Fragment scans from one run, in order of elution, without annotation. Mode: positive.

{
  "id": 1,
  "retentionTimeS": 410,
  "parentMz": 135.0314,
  "peakList": [[56.9643, 392], [70.9796, 64], [84.9589, 999], [88.9897, 55], [102.9694, 120], [107.0000, 52]]
}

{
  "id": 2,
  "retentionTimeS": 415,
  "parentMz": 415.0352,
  "peakList": [[73.0460, 667], [91.0564, 931], [313.2030, 140], [326.9650, 67], [331.2140, 72], [344.9747, 999], [415.0350, 216]]
}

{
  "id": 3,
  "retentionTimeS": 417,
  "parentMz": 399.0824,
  "peakList": [[56.9645, 51], [237.0287, 136], [255.0390, 999], [273.0495, 985], [355.0933, 41], [373.1030, 75], [399.0823, 231]]
}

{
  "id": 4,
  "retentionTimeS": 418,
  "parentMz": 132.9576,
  "peakList": [[56.9418, 87], [68.9815, 471], [72.9365, 60], [86.9920, 800], [91.0232, 54], [104.9070, 93], [105.0024, 999], [105.0690, 105], [119.0180, 167], [123.0129, 150]]
}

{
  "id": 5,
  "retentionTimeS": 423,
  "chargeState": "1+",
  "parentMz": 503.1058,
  "peakList": [[73.0464, 267], [91.0568, 304], [149.0441, 314], [167.0546, 652], [239.0936, 130], [281.0501, 109], [299.0602, 999], [344.9748, 313], [359.0267, 120], [415.0342, 129]]
}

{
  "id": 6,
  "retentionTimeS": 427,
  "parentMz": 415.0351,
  "peakList": [[73.0460, 673], [91.0564, 914], [107.9658, 47], [295.1939, 53], [313.2029, 152], [326.9677, 57], [331.2143, 102], [344.9749, 999], [415.0349, 215]]
}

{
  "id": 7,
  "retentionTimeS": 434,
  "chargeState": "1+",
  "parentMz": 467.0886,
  "peakList": [[285.0672, 363], [303.0775, 187], [329.0564, 273], [353.1297, 619], [355.0380, 201], [371.1407, 428], [373.0473, 915], [391.0573, 999], [397.1199, 234], [415.1303, 590]]
}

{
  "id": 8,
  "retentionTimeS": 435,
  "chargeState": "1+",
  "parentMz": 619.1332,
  "peakList": [[175.0330, 294], [251.0923, 399], [269.1024, 294], [353.1288, 375], [395.0290, 759], [419.1022, 365], [437.1122, 999], [507.0804, 606], [549.1646, 700], [619.1329, 717]]
}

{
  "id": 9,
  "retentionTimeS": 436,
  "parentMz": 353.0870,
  "peakList": [[56.9644, 82], [227.0196, 112], [233.0825, 65], [239.0919, 223], [251.0920, 999], [269.1024, 948], [295.0822, 65], [321.2092, 270], [339.0710, 296], [339.2194, 489]]
}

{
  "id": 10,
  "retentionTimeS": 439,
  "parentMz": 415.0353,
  "peakList": [[73.0460, 642], [91.0565, 898], [313.0614, 41], [313.2037, 155], [326.9659, 62], [331.2130, 69], [335.0995, 203], [344.9749, 999], [415.0355, 211]]
}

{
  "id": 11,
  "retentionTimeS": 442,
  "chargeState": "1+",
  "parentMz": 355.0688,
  "peakList": [[72.0802, 174], [73.0462, 669], [74.0457, 140], [74.0498, 59], [91.0566, 999], [92.0563, 186], [107.9658, 113], [269.9777, 130], [285.0086, 228], [286.0090, 595]]
}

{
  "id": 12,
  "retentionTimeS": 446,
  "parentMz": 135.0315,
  "peakList": [[56.9643, 431], [70.9796, 78], [84.9590, 999], [88.9898, 64], [102.9695, 123], [107.0001, 66]]
}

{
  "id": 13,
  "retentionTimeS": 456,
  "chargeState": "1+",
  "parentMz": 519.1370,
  "peakList": [[73.0464, 222], [91.0568, 250], [149.0442, 218], [167.0546, 460], [239.0941, 82], [281.0507, 102], [299.0602, 999], [344.9746, 258], [359.0258, 76], [415.0347, 112]]
}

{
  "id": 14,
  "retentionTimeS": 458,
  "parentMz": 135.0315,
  "peakList": [[56.9643, 429], [70.9796, 88], [84.9590, 999], [88.9898, 69], [102.9695, 122], [107.0001, 65]]
}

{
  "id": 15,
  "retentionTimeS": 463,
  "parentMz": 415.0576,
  "peakList": [[73.0461, 688], [91.0565, 975], [192.0319, 92], [210.0425, 149], [236.0218, 85], [254.0320, 149], [313.0630, 89], [313.2036, 122], [331.0730, 125], [344.9749, 999]]
}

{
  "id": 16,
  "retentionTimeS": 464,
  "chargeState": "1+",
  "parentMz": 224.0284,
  "peakList": [[56.9641, 480], [62.9809, 41], [192.0323, 424], [210.0428, 999], [224.0285, 247]]
}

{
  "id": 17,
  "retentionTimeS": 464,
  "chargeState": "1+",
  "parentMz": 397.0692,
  "peakList": [[56.9646, 77], [105.0330, 48], [174.0226, 56], [192.0325, 682], [210.0429, 999], [218.0125, 45], [228.0534, 174], [236.0222, 501], [254.0326, 651], [327.1004, 144]]
}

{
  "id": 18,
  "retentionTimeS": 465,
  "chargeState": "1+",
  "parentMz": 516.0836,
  "peakList": [[285.0676, 307], [291.9803, 157], [303.0778, 245], [378.0521, 298], [404.0324, 335], [422.0417, 668], [428.1059, 349], [446.1148, 999], [464.1249, 391], [516.0860, 341]]
}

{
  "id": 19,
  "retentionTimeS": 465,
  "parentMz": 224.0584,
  "peakList": [[56.9641, 515], [62.9810, 42], [192.0323, 435], [210.0428, 999]]
}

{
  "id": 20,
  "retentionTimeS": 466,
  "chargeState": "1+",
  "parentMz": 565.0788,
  "peakList": [[291.9791, 174], [309.9892, 148], [383.0588, 64], [409.0362, 81], [422.0425, 115], [435.0184, 79], [453.0260, 999], [453.0954, 62], [471.0368, 268], [565.0788, 437]]
}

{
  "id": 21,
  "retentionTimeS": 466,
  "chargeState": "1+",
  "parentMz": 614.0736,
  "peakList": [[175.0323, 61], [224.0286, 60], [291.9791, 140], [309.9896, 64], [383.0602, 51], [409.0368, 97], [435.0162, 94], [453.0265, 999], [471.0363, 232], [614.0732, 649]]
}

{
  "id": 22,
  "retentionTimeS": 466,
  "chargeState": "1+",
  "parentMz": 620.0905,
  "peakList": [[68.0669, 75], [175.0335, 162], [224.0284, 301], [258.0038, 869], [276.0142, 422], [393.0731, 125], [419.0514, 999], [459.0433, 129], [496.8680, 74], [620.0964, 180]]
}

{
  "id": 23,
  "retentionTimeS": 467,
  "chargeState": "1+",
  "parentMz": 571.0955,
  "peakList": [[175.0327, 181], [224.0281, 200], [258.0035, 769], [276.0138, 447], [375.0629, 58], [393.0734, 100], [419.0505, 999], [437.0578, 70], [459.0392, 48], [571.0925, 162]]
}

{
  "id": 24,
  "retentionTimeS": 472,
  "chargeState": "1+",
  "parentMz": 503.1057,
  "peakList": [[73.0461, 374], [91.0566, 450], [107.9659, 201], [149.0440, 386], [167.0543, 810], [168.0549, 266], [299.0602, 802], [300.0611, 999], [344.9741, 239], [345.9756, 340]]
}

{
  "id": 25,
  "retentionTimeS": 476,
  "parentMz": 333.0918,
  "peakList": [[202.0704, 356], [219.0969, 330], [220.0808, 999], [237.1074, 131], [238.0913, 206], [243.0969, 125], [261.1073, 507], [275.1092, 86], [279.1178, 556], [289.1015, 52]]
}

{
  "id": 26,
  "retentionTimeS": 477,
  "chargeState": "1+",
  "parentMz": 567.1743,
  "peakList": [[97.9902, 50], [142.0165, 90], [160.0268, 47], [192.0319, 69], [206.0475, 79], [259.0742, 999], [260.0578, 74], [277.0848, 692], [344.1270, 186], [567.1743, 47]]
}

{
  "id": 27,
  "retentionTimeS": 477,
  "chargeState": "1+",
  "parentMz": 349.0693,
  "peakList": [[97.9904, 457], [116.0010, 375], [171.9916, 213], [207.0512, 287], [220.0806, 450], [260.0773, 858], [261.1078, 218], [274.0386, 999], [278.0877, 444], [279.1179, 240]]
}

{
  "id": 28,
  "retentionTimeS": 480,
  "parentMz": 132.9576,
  "peakList": [[56.9418, 78], [68.9816, 506], [72.9365, 45], [86.9920, 813], [91.0233, 54], [104.9070, 95], [105.0025, 999], [105.0691, 71], [119.0181, 182], [123.0130, 154]]
}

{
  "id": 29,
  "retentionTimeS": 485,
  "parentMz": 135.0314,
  "peakList": [[56.9643, 442], [70.9796, 107], [84.9590, 999], [88.9898, 76], [102.9694, 120], [107.0001, 67]]
}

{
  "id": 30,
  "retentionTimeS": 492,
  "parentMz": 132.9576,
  "peakList": [[56.9417, 77], [68.9816, 477], [72.9365, 50], [86.9920, 795], [91.0233, 47], [104.9070, 85], [105.0025, 999], [105.0691, 66], [119.0180, 172], [123.0130, 155]]
}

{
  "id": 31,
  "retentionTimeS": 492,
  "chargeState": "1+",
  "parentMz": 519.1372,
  "peakList": [[73.0460, 223], [91.0565, 257], [149.0437, 195], [167.0542, 443], [225.0417, 90], [239.0935, 123], [281.0505, 127], [299.0602, 999], [344.9749, 260], [415.0357, 102]]
}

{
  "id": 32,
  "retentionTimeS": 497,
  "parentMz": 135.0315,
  "peakList": [[56.9643, 468], [70.9796, 119], [84.9589, 999], [88.9898, 84], [102.9694, 124], [107.0001, 75]]
}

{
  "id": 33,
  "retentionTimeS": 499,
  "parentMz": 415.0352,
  "peakList": [[73.0460, 627], [91.0565, 881], [107.9658, 50], [313.2034, 153], [326.9648, 71], [331.2138, 84], [344.9749, 999], [415.0353, 248]]
}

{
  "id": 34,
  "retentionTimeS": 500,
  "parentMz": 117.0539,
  "peakList": [[56.9643, 913], [84.9590, 999], [102.9695, 101]]
}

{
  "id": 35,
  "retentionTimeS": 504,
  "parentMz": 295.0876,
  "peakList": [[195.0869, 42], [235.0671, 85], [253.0771, 685], [271.0875, 999], [281.0717, 551]]
}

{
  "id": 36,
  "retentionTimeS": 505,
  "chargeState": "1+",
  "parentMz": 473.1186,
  "peakList": [[84.9589, 999], [102.9694, 95], [107.9660, 42], [279.0397, 94], [297.0494, 585], [315.0597, 212]]
}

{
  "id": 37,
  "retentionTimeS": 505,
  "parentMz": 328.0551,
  "peakList": [[72.0802, 66], [101.9491, 999], [119.9595, 383], [137.9701, 175], [314.0395, 238]]
}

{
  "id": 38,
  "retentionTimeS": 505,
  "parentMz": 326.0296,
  "peakList": [[109.0628, 120], [165.0754, 51], [193.0707, 156], [194.0788, 999], [250.0235, 52], [253.0008, 223], [267.0164, 213], [268.0246, 473], [271.0116, 442], [285.0269, 84]]
}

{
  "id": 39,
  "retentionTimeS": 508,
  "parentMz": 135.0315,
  "peakList": [[56.9643, 460], [70.9797, 126], [79.0535, 43], [84.9589, 999], [88.9898, 82], [102.9694, 123], [107.0000, 77]]
}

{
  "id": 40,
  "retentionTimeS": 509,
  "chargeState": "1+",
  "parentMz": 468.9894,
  "peakList": [[266.9598, 417], [284.9701, 999], [298.9860, 68], [311.0551, 95], [375.0168, 247], [383.9328, 108], [393.0270, 450], [409.0100, 63], [411.0232, 68], [454.9738, 150]]
}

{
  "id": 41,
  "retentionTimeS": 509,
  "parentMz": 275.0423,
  "peakList": [[165.0389, 100], [168.0258, 78], [183.0493, 999], [197.0648, 97], [201.0598, 209], [229.0007, 50], [247.0109, 471], [261.0265, 91]]
}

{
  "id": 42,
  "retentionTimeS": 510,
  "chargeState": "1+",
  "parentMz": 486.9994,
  "peakList": [[153.0277, 528], [232.9842, 999], [266.9599, 222], [284.9692, 163], [375.0177, 191], [378.9858, 125], [393.0228, 176], [407.0893, 352], [454.9717, 155], [472.9853, 122]]
}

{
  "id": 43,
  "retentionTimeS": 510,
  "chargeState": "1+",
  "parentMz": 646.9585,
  "peakList": [[153.0277, 177], [154.0310, 51], [232.9844, 999], [233.9875, 420], [477.9577, 48], [568.0025, 59]]
}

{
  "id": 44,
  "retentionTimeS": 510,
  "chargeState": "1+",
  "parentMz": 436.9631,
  "peakList": [[94.1101, 56], [96.9566, 116], [248.9503, 107], [266.9597, 999], [284.9703, 567], [295.0599, 69], [375.0189, 232], [393.0253, 232], [408.9962, 162], [427.0052, 84]]
}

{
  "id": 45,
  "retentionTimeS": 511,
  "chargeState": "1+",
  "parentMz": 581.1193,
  "peakList": [[91.8720, 43], [176.0720, 43], [232.9840, 128], [335.0999, 270], [393.1057, 999]]
}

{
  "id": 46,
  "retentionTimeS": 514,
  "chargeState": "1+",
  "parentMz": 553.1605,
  "peakList": [[189.0424, 64], [207.0528, 123], [232.9841, 57], [233.0682, 251], [251.0786, 133], [259.0840, 49], [277.0944, 264], [321.1205, 238], [365.1467, 999], [553.1608, 146]]
}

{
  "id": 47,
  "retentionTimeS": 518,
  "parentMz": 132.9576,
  "peakList": [[56.9418, 83], [68.9816, 496], [72.9365, 49], [86.9920, 807], [91.0233, 58], [104.9070, 94], [105.0025, 999], [105.0691, 62], [119.0181, 183], [123.0130, 150]]
}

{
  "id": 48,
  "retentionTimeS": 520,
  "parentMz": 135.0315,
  "peakList": [[56.9643, 452], [70.9796, 131], [84.9589, 999], [88.9898, 93], [102.9694, 120], [107.0001, 81]]
}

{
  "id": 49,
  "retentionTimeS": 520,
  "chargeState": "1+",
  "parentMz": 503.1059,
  "peakList": [[73.0461, 396], [91.0566, 412], [107.9659, 225], [149.0439, 495], [167.0545, 829], [168.0552, 286], [299.0605, 940], [300.0612, 999], [345.9757, 392], [416.0353, 225]]
}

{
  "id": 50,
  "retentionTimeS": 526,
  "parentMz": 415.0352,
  "peakList": [[73.0461, 688], [91.0565, 870], [107.9657, 84], [313.2036, 210], [326.9671, 88], [331.2139, 100], [344.9749, 999], [415.0356, 224]]
}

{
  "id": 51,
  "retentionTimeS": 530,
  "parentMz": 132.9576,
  "peakList": [[56.9418, 85], [68.9816, 486], [72.9365, 56], [86.9920, 781], [91.0233, 56], [104.9070, 78], [105.0025, 999], [105.0691, 61], [119.0181, 192], [123.0130, 145]]
}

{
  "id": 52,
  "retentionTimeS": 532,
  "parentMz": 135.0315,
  "peakList": [[56.9643, 466], [70.9796, 141], [84.9589, 999], [88.9898, 93], [102.9694, 123], [107.0000, 78]]
}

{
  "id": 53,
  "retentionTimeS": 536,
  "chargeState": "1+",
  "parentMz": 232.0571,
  "peakList": [[56.9643, 182], [84.9589, 999], [88.9228, 48], [95.0412, 51], [102.9693, 120], [117.1598, 56], [130.9315, 50]]
}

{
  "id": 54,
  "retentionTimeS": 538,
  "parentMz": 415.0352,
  "peakList": [[73.0460, 725], [80.9470, 46], [91.0564, 883], [107.9658, 62], [295.1942, 58], [313.2032, 160], [326.9668, 63], [331.2145, 98], [344.9749, 999], [415.0352, 214]]
}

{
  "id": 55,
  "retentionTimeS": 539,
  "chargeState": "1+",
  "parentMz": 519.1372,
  "peakList": [[73.0461, 205], [91.0565, 214], [149.0437, 230], [167.0541, 467], [239.0935, 97], [281.0504, 126], [299.0602, 999], [344.9749, 270], [359.0267, 105], [415.0353, 98]]
}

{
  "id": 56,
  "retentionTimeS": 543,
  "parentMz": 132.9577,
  "peakList": [[56.9418, 79], [68.9816, 470], [72.9365, 48], [86.9920, 785], [91.0233, 52], [104.9070, 83], [105.0025, 999], [105.0691, 60], [119.0181, 181], [123.0130, 153]]
}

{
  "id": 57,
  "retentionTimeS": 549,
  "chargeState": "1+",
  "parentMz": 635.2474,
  "peakList": [[239.0845, 130], [265.1010, 72], [283.1110, 64], [287.1451, 58], [309.1264, 58], [371.1603, 51], [437.2333, 218], [459.2133, 147], [479.2434, 52], [635.2466, 999]]
}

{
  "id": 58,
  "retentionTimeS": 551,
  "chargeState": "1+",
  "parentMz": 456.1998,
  "peakList": [[251.1291, 139], [280.1329, 43], [280.1681, 999], [456.1996, 204]]
}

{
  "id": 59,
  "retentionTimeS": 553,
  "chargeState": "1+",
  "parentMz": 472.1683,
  "peakList": [[107.9657, 83], [189.0423, 106], [207.0521, 177], [233.0680, 372], [251.0786, 232], [259.0841, 82], [277.0942, 310], [321.1200, 131], [365.1461, 204], [409.1724, 999]]
}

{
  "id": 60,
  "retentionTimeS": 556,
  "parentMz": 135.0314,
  "peakList": [[56.9643, 506], [70.9796, 165], [84.9589, 999], [88.9898, 114], [102.9694, 121], [107.0000, 89]]
}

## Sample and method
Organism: Homo sapiens
Mass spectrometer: Orbitrap Fusion Lumos
Method: C18 HSS T3, positive mode
Material: plasma (NIST RM 8231 suite)
Extract: cold ethanol protein precipitation
Group: suite 2 material B
Dataset: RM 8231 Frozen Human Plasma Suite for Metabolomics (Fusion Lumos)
